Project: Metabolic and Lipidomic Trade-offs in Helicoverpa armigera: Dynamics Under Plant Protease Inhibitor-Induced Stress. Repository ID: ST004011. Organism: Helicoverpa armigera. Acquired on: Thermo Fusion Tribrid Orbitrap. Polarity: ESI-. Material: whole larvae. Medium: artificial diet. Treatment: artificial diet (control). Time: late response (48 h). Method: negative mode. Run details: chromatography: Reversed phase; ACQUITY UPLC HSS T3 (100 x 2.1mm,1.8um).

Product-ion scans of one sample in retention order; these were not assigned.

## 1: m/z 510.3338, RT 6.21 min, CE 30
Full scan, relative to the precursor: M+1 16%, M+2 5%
510.3338/100
96.9600/5
211.1345/1
114.0217/1
229.9127/1
86.8806/1
478.1661/1
167.8231/1
78.0715/1

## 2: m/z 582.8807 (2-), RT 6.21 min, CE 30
242.9437/100
174.9561/65
310.9305/22
297.2794/16
522.3563/12
173.4841/12
173.4932/8
378.7438/4
90.6780/4
892.8781/4
106.2433/4
520.8314/4
129.5819/4
342.4120/3

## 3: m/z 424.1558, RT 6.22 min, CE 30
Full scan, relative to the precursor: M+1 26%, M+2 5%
100.9335/100
99.9256/94
379.1583/44
116.9285/30
144.9236/16
367.4419/7
293.9199/7
220.7512/7
116.1490/6
75.9791/6

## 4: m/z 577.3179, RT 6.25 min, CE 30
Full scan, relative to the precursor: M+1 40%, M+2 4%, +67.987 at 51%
509.3305/100
304.9142/10
174.9559/5
239.9449/2
477.7438/2
305.1855/2
118.8360/2
75.9440/2

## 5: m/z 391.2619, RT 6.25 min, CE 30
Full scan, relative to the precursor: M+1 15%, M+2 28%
186.9389/100
186.9292/81
102.9565/48
331.3944/20
283.2582/19
320.9536/17
79.0012/17
150.1503/15
98.9083/15

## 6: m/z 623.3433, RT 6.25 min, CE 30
350.8429/100
357.0897/88
151.0397/63
332.9019/41
166.1143/41
76.0019/36

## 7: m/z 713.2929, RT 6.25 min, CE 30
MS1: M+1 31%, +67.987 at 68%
509.3308/100
148.8294/27
148.8374/20
148.8443/14
148.8515/14
148.8231/12
148.8157/12
148.8087/10
148.8585/9
304.9134/9
146.9901/6
139.8974/6
98.0921/6
132.9822/6
253.0497/6
387.9858/5
192.0515/5

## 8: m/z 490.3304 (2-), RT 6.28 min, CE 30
490.3319/100
173.4855/41
196.0375/19
443.8364/8
467.1696/8
727.5280/8
139.8959/8
577.5541/7
440.3487/7
90.9367/7
628.2376/7
116.2500/7
829.4084/6
104.1688/6
169.3692/6
193.1257/5
237.1326/5
168.1471/5
107.3018/5
167.4583/5
75.0297/5

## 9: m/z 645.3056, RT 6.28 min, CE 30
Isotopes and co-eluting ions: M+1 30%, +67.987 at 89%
509.3308/100
304.9135/23
346.2227/7
593.6935/6
277.0654/5
521.1755/5
93.0295/5
256.8974/5
534.3649/5
243.9850/5

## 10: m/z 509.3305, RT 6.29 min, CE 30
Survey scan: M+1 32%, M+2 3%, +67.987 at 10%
509.3306/100
96.9600/4
304.9144/1
174.9560/1

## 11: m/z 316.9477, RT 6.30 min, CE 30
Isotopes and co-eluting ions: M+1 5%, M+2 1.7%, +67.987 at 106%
112.9854/100

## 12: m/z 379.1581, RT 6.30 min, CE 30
174.9560/100
116.9284/25
146.9609/20
379.1585/11
99.9256/10
100.9334/9
84.9383/8
335.1689/5
317.1581/4
361.1481/3
316.7365/2
172.1092/2
335.8655/2
204.1321/2
272.3381/2
311.2238/2

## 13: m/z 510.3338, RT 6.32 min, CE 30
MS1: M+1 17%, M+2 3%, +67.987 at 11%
510.3337/100
96.9594/4
185.8838/1
437.9015/1
98.0008/1

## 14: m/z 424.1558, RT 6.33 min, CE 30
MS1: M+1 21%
100.9335/100
99.9256/67
379.1572/40
116.9284/35
144.9230/10
406.3830/9
259.1335/8
335.1697/8
361.1481/8
156.9002/7
201.2375/7
267.0203/7
118.1355/6
83.9973/6
120.9879/6

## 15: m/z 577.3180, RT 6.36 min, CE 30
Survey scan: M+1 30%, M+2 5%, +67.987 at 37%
509.3308/100
304.9138/15
174.9558/6
128.8313/4

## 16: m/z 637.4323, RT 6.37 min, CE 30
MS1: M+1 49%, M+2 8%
289.7021/100
453.7910/97
402.9647/95
380.8050/91
516.5489/89
110.0109/88
93.9450/86
117.1322/85
218.9541/79

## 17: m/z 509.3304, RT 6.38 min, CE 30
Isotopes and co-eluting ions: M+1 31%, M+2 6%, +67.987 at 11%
509.3304/100
96.9599/4
304.9136/2
174.9556/1
180.2256/1
463.2983/1
372.0863/1
262.0331/1

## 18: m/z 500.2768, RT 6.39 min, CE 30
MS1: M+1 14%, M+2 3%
500.2769/100
284.2676/40
283.2643/20
79.9570/3
420.3198/2
216.0038/1
80.9648/1
381.0557/1
183.1562/1
146.1148/1
168.9853/1

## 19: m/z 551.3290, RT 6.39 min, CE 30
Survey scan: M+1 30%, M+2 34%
277.1230/100
112.9851/20
249.9409/15
217.1203/15
419.7466/14
274.1830/14
216.2661/14
407.7014/13
215.1651/13
101.1170/13
138.9354/13
132.0317/13
94.0558/13

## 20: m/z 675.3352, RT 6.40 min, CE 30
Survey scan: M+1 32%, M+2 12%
100.9335/100
158.9754/51
410.4420/9
112.9853/8
470.3550/6
541.1823/6
292.1082/6
194.0613/6
149.8557/6
107.9648/5

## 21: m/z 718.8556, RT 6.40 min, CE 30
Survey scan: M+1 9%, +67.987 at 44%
242.9434/100
148.8327/53
174.9555/52
148.8448/21
148.8390/18
310.9303/18
148.8266/15
148.8208/15
148.8507/15
148.8150/14
314.1365/12
425.6978/11
671.9410/11
526.7357/11
689.1323/10
148.8564/10
221.8818/8

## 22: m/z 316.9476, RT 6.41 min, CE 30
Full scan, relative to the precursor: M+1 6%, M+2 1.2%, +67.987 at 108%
112.9854/100

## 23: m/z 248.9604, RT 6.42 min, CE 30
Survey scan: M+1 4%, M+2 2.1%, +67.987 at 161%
112.9855/100
173.4858/7
225.5522/2
219.8192/2
77.0301/2

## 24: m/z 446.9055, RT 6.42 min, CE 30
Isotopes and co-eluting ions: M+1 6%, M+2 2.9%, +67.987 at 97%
174.9560/100
242.9434/9
146.9609/5
329.0061/2
325.8404/2
92.8890/2
142.0586/1

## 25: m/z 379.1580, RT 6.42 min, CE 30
174.9559/100
146.9611/22
116.9283/19
99.9254/7
379.1601/7
100.9332/6
84.9384/4
175.8910/3
138.8281/2
289.9338/2
317.1572/2
296.3122/2
200.2314/2
181.0632/2
82.0886/2
178.9656/2
139.0388/2
212.8980/2
164.1300/2
141.8435/2

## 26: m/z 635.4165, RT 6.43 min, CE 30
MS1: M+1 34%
148.8312/100
148.8394/59
148.8233/48
148.8468/47
226.9656/44
148.8159/41
521.2557/37
148.8545/29
148.8619/26
148.8086/22
190.2373/21
162.9874/20
606.5562/20
399.7636/20
380.8921/20
89.0239/19
148.8692/19
139.8731/18
97.0432/16

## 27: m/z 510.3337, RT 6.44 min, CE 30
510.3338/100
96.9595/6
225.1706/2
441.1474/2
466.8840/2
167.1554/2

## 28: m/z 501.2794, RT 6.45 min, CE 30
501.2751/100
283.2642/50
285.2706/17
284.2679/15
92.9276/7
102.9564/6
228.9027/4
79.9569/2
383.4544/2
82.9610/2
82.9638/2
115.9340/2
375.9810/2
87.0799/2
199.1405/2
407.3691/2

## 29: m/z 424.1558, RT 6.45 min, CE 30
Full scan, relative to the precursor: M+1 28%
100.9335/100
99.9257/67
379.1579/42
116.9282/27
144.9232/22
343.1367/11
408.9190/10
419.0631/9
100.0657/9

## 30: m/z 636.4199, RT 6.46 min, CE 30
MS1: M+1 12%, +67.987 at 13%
148.8333/100
148.8511/39
148.8268/39
148.8154/31
148.8212/31
148.8452/31
148.8394/28
510.3318/23
304.3008/22
537.5690/19
95.0814/18
182.7989/18
165.9976/17
211.1197/16
94.0434/16

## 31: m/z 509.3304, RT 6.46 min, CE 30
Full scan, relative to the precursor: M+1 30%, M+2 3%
509.3306/100
96.9599/4
174.9558/1
304.9136/1
352.9979/1
97.0029/1
262.2534/1
269.2252/1
226.1330/1
266.1215/1
406.4576/1

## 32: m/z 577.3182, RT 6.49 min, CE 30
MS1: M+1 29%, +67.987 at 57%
509.3309/100
148.8337/26
304.9137/18
148.8253/13
148.8416/12
174.9554/12
148.8178/11
148.8493/10
148.8102/9
148.8572/8
148.8939/6
277.1231/6
400.1173/6
270.8391/6
335.9089/5
205.9397/5
200.2574/5
516.5376/5
148.8872/5
148.8719/5
326.2308/5
79.9873/4
87.0307/4
431.0769/4
88.0864/4

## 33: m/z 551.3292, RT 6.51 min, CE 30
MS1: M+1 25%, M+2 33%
277.1221/100
112.9854/56
468.2054/47
437.1525/40
419.0242/40
407.6874/38
275.9927/35
97.0904/35

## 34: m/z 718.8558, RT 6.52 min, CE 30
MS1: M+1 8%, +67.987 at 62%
242.9434/100
174.9559/70
310.9313/34
410.2626/12
89.1088/12
274.9204/11
191.9825/11
210.2596/11
142.1334/11
91.9790/10
110.9464/10
246.0978/10
90.9380/9

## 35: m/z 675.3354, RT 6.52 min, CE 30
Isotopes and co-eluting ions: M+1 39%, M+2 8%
100.9334/100
158.9755/64
248.9603/18
112.9854/16
389.0914/15
553.1534/14
626.3026/14
195.9853/13
83.0237/12
134.8347/12

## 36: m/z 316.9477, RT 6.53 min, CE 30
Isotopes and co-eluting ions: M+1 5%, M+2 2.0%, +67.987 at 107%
112.9854/100

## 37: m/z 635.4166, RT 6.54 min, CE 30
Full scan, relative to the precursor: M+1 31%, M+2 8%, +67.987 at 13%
226.9649/100
521.2539/96
509.3313/91
520.2337/90
295.2287/75
83.9073/65
89.0239/60

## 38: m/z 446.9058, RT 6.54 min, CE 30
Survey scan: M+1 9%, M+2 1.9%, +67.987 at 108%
174.9559/100
242.9436/9
146.9609/5
144.0755/2
222.2035/1
122.0897/1
88.9193/1
402.1421/1
80.0733/1
115.9162/1
255.2507/1

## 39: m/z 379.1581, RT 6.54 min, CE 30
174.9560/100
146.9610/21
116.9286/15
99.9255/6
379.1592/6
100.9333/5
317.1581/3
228.1464/3
263.2895/3
144.9747/2

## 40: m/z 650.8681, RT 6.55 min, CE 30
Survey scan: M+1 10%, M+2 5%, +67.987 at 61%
174.9560/100
242.9435/86
310.9304/9
321.8484/6
165.8440/6
250.7234/6
339.1337/6
203.2024/5
